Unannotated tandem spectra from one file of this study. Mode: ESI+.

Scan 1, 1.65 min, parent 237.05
mass/charge	I
165.0694	999
181.0643	23
193.0644	445
209.0593	170

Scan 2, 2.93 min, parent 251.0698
mass/charge	I
179.0853	55
205.0648	21
207.0799	23
221.0593	50
222.0672	161
223.0751	56
224.0465	274
233.0589	22
236.0465	999
251.0700	55

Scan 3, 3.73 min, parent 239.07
mass/charge	I
121.0281	113
133.0279	107
165.0693	102
181.0644	169
183.0800	261
197.0592	130
211.0750	447
221.0595	177
225.0544	999
239.0697	107

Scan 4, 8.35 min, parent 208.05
mass/charge	I
59.9066	28
96.0325	25
153.0694	295
153.9908	32
172.0701	27
180.0566	125
181.0644	999
197.8597	27
198.9095	26
208.0516	48

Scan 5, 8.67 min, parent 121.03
mass/charge	I
65.0383	258
70.0016	61
77.0381	120
91.0538	683
93.0330	382
93.0694	999

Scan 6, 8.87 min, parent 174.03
mass/charge	I
90.0460	98
118.0409	999
145.0279	104
146.0358	231

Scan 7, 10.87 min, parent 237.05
mass/charge	I
165.0694	999
181.0643	23
193.0643	464
209.0593	176

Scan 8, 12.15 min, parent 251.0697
mass/charge	I
179.0849	58
195.0798	21
207.0804	25
221.0592	51
222.0670	158
223.0751	56
224.0463	278
236.0463	999
251.0697	59

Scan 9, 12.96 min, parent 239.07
mass/charge	I
121.0281	103
133.0279	98
165.0699	78
181.0645	166
183.0800	280
197.0591	86
211.0751	441
221.0594	154
225.0543	999
239.0697	115

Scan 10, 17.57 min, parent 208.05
mass/charge	I
80.9866	23
92.8568	27
121.0869	25
152.0616	52
153.0693	305
180.0565	133
181.0643	999
198.8367	24
198.9220	30
208.0500	46

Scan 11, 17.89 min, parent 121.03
mass/charge	I
65.0382	238
77.0382	94
89.0715	59
91.0537	646
93.0330	395
93.0694	999
107.9160	55
109.1107	60
112.0360	54
116.0963	54

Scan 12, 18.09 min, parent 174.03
mass/charge	I
90.0459	102
118.0408	999
145.0279	102
146.0357	226

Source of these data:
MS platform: LTQ Orbitrap
Extract: 75% methanol with 0.1% formic acid
Run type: standard
Material: polyphenol standard compound
Project: MSn study of polyphenol standards
Accession: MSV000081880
